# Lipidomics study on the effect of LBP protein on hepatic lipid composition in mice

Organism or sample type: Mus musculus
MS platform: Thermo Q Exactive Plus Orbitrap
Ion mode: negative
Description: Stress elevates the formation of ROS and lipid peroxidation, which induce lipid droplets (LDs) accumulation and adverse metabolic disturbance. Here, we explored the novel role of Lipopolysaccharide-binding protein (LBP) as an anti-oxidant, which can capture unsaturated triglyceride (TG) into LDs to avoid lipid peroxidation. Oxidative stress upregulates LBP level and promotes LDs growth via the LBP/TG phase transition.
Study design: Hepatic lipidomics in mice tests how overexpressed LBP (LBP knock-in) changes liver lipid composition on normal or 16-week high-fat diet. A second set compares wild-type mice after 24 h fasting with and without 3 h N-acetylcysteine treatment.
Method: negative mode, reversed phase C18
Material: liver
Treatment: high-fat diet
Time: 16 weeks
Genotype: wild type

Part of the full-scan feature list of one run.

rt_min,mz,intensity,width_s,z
20.82,478.8490,1.4e5,19,-
20.82,812.7671,1.3e5,10,-
20.82,546.8362,1.3e5,21,-
20.82,316.8724,1.2e5,29,-
20.82,553.8261,1.1e5,12,-
20.82,504.8622,1.1e5,48,-
20.82,324.9060,8.4e4,25,-
20.82,880.7557,7.7e4,19,-
20.82,386.8566,7.2e4,44,-
20.82,460.8797,7.0e4,14,-
20.82,604.8071,7.0e4,30,-
20.82,439.8335,6.5e4,24,-
20.84,452.8450,9.4e4,45,-
20.84,808.7656,6.8e4,26,-
20.84,295.9528,5.6e4,30,-
20.87,628.8699,7.1e4,43,-
20.87,605.8424,5.5e4,40,-
20.89,226.9641,3.3e5,69,-
20.89,724.8006,9.3e4,39,-
20.89,468.8319,8.5e4,35,-
20.89,740.7807,6.8e4,32,-
20.89,501.8585,4.9e4,26,-
20.89,443.8627,4.6e4,31,-
20.91,336.9393,1.1e5,30,-
20.91,464.8764,6.9e4,36,-
20.91,215.0236,6.3e4,42,-
20.91,328.9019,4.9e4,39,-
20.93,702.8082,9.7e4,52,-
20.93,563.8310,4.4e4,10,-
20.96,766.5355,1.0e5,13,-
20.96,854.5872,8.7e4,24,-
20.96,830.5867,8.5e4,22,-
20.96,754.8196,5.3e4,15,-
20.96,802.7487,4.6e4,47,-
20.98,536.8192,8.2e4,45,-
21.00,472.8304,3.6e5,7,-
21.00,307.8539,2.9e5,7,-
21.00,443.8280,2.5e5,6,-
21.00,270.7988,1.7e5,11,-
21.00,375.8411,1.4e5,18,-
21.00,420.8384,1.4e5,14,-
21.00,445.8455,1.2e5,18,-
21.00,272.7959,1.2e5,18,-
21.00,233.9286,1.2e5,17,-
21.00,511.8157,1.1e5,14,-
21.00,226.8088,7.3e4,11,-
21.00,229.9354,6.9e4,14,-
21.00,275.8777,5.1e4,11,-
21.00,373.8604,4.7e4,99,-
21.03,227.9651,4.8e4,40,-
21.05,525.8477,4.8e4,30,-
21.05,340.8334,4.5e4,9,-
21.07,332.8577,8.1e4,62,-
21.10,534.8836,4.7e4,62,-
21.12,802.5560,9.7e4,22,-
21.12,466.8136,5.9e4,26,-
21.14,826.5560,9.9e4,12,1
21.17,804.5710,1.3e5,22,1
21.17,885.5458,1.2e5,12,-
21.17,850.5551,8.5e4,10,1
21.17,214.9513,4.5e4,83,-
21.19,272.9571,5.3e4,47,-
21.26,215.0656,5.1e4,36,-
21.33,341.1067,5.0e4,15,-
21.37,534.8003,7.6e4,10,-
21.37,340.8333,5.4e4,21,-
21.37,602.7884,5.2e4,48,-
21.37,316.0342,4.4e4,61,-
21.44,560.8828,9.2e4,65,-
21.44,398.9094,5.7e4,94,-
21.47,554.8656,7.0e4,117,-
21.47,734.7623,4.7e4,42,-
21.49,466.8966,6.4e4,29,-
21.56,232.9206,5.1e4,56,-
21.56,670.7764,4.8e4,17,-
21.60,596.8544,4.7e4,40,-
21.60,443.8282,4.5e4,41,-
21.67,796.7330,4.7e4,11,-
21.69,510.8770,4.7e4,66,-
21.69,768.7876,4.6e4,61,-
21.72,225.8955,4.7e4,14,-
21.72,228.1586,4.6e4,115,-
21.74,674.7999,5.0e4,30,-
21.74,390.8287,4.6e4,28,-
21.74,790.7782,4.5e4,69,-
21.76,690.7753,4.6e4,18,-
21.79,660.7593,4.9e4,44,-
21.99,592.7729,4.7e4,51,-
21.99,802.7506,4.4e4,5,-
22.01,576.7984,6.3e4,33,-
22.01,718.8514,5.2e4,10,-
22.01,322.8417,4.9e4,62,-
22.01,568.8309,4.4e4,32,-
22.08,472.8305,1.4e5,7,-
22.08,336.8565,1.2e5,6,-
22.08,214.9982,1.0e5,171,-
22.08,466.8133,7.3e4,4,-
22.08,602.7890,5.6e4,12,-
22.08,307.8537,5.3e4,15,-
22.08,354.7021,5.0e4,8,-
22.08,318.8890,4.8e4,111,-
22.08,252.7757,4.8e4,32,-
22.08,321.8868,4.5e4,65,-
22.13,215.0236,5.0e4,32,-
22.13,213.1479,4.5e4,87,-
22.27,632.8130,5.3e4,15,-
22.29,528.8661,5.1e4,52,-
22.29,728.7469,4.8e4,49,-
22.31,532.8396,5.3e4,164,-
22.31,214.9505,5.0e4,67,-
22.43,780.8215,5.0e4,127,-
22.52,225.8955,5.0e4,57,-
22.52,302.8968,4.7e4,25,-
22.52,359.8695,4.4e4,70,-
22.59,214.9923,5.1e4,37,-
22.61,214.9523,4.6e4,21,-
22.63,674.7995,5.1e4,42,-
22.75,262.7668,2.0e5,7,-
22.75,260.7700,1.7e5,6,-
22.75,352.7052,1.1e5,7,-
22.75,354.7021,1.0e5,4,-
22.75,264.7648,9.0e4,6,-
22.79,508.8129,5.1e4,32,-
22.79,640.8367,4.7e4,31,-
22.84,506.8579,4.7e4,58,-
22.84,796.7355,4.6e4,30,-
22.86,536.8189,4.6e4,29,-
22.88,513.3398,4.6e4,36,-
22.93,754.8214,5.5e4,71,-
22.95,848.7465,4.4e4,27,-
22.97,790.7798,5.8e4,21,-
23.02,656.8206,4.5e4,56,-
23.11,330.8751,5.7e4,18,-
23.16,363.8735,6.4e4,60,-
23.16,515.8926,4.4e4,62,-
23.29,577.8636,4.6e4,22,-
23.43,215.0659,4.9e4,105,-
23.43,656.8215,4.5e4,20,-
23.52,536.8190,4.5e4,15,-
23.54,215.0236,4.7e4,15,-
23.79,632.8130,4.9e4,10,-
23.86,472.8307,2.3e5,5,-
23.86,534.7999,1.6e5,10,-
23.86,466.8131,1.3e5,11,-
23.86,272.7958,4.8e4,34,-
